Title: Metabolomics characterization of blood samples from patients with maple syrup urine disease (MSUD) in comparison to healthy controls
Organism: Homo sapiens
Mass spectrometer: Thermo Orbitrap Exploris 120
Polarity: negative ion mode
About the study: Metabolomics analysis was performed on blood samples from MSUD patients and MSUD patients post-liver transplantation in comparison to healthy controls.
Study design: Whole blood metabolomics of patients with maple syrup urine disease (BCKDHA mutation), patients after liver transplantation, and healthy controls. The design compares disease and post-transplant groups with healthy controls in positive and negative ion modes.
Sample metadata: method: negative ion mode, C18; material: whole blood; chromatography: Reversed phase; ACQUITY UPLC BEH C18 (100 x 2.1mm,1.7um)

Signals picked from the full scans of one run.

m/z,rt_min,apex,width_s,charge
302.8562,0.44,1.6e6,2,-
306.8768,0.44,1.4e6,2,-
224.9124,0.44,1.3e6,2,-
320.8269,0.44,1.3e6,2,-
203.0564,0.44,1.1e6,2,-
262.8687,0.44,1.1e6,2,-
314.8614,0.44,1.1e6,2,-
298.8872,0.44,1.0e6,2,-
172.9406,0.44,8.9e5,2,-
278.8582,0.44,7.6e5,3,-
380.8512,0.44,7.1e5,2,-
296.8689,0.44,6.5e5,4,-
358.8478,0.44,6.5e5,2,-
364.8775,0.44,6.4e5,2,-
256.9027,0.44,5.9e5,1,-
176.9095,0.44,5.9e5,2,-
370.8013,0.44,5.5e5,9,-
470.7764,0.44,4.6e5,4,-
372.7985,0.44,4.5e5,2,-
308.8741,0.44,4.2e5,2,-
366.8743,0.44,3.5e5,2,-
225.0613,0.45,4.0e6,2,-
120.9267,0.45,2.7e6,2,-
236.8656,0.45,2.6e6,3,-
228.9026,0.45,2.3e6,2,-
250.8426,0.45,2.3e6,2,-
160.9147,0.45,2.0e6,2,-
244.8767,0.45,1.9e6,2,-
302.8354,0.45,1.8e6,2,-
312.8643,0.45,1.8e6,2,-
286.8615,0.45,1.7e6,2,-
318.8300,0.45,1.6e6,2,-
288.8586,0.45,1.6e6,2,-
230.8997,0.45,1.6e6,2,-
218.8737,0.45,1.5e6,2,-
238.8894,0.45,1.5e6,2,-
308.8013,0.45,1.5e6,3,-
252.8398,0.45,1.2e6,3,-
246.8738,0.45,1.2e6,2,-
162.9118,0.45,1.2e6,2,-
